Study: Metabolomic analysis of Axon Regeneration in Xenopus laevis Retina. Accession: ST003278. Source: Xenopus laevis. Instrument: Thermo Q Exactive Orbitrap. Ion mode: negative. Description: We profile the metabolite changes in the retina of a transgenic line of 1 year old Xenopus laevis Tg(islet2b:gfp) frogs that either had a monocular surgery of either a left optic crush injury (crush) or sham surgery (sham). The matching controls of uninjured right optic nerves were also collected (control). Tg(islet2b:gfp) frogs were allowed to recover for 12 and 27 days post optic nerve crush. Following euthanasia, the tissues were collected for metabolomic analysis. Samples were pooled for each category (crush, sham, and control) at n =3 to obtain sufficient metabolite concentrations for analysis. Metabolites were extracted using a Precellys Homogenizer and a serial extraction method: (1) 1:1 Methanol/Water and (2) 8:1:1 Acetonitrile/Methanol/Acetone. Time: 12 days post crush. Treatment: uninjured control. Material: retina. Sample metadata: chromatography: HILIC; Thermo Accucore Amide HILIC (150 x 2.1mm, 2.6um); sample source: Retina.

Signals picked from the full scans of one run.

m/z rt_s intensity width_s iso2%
139.0009 7 7.1e4 13 -
200.8712 7 1.3e4 4 -
384.9356 7 1.2e4 9 -
87.7158 7 8.7e3 8 -
107.9926 8 4.7e4 4 -
309.9584 8 2.3e4 9 -
160.8428 8 1.9e4 9 -
98.9056 8 1.7e4 9 -
132.8641 8 1.4e4 6 -
248.8870 8 1.3e4 8 -
181.8992 8 6.4e3 8 -
194.9237 8 5.5e3 8 -
258.0466 8 5.2e3 9 -
215.8681 8 5.1e3 9 -
189.8915 8 4.5e3 20 -
326.9036 8 3.7e3 6 -
91.8758 9 4.4e3 13 -
189.8574 11 6.6e4 8 -
123.9009 11 5.9e4 9 -
180.8990 11 5.0e4 4 -
146.9377 11 3.0e4 3 -
258.9159 11 1.6e4 4 -
192.9282 11 1.5e4 8 -
336.8590 11 1.4e4 5 -
82.9528 11 1.3e4 8 -
181.8601 11 9.7e3 7 -
104.9527 11 7.7e3 8 -
197.8893 11 7.4e3 8 -
146.9650 11 6.9e3 9 -
264.9345 11 6.9e3 10 -
255.8222 11 6.6e3 8 -
225.8971 11 6.1e3 9 -
136.8649 11 5.8e3 9 -
158.9777 11 5.2e3 6 -
992.4553 11 4.6e3 10 -
195.8076 11 4.4e3 10 -
92.0058 12 7.3e4 4 -
180.9724 12 7.0e4 3 -
170.8701 12 5.1e4 9 -
248.9605 12 4.1e4 4 -
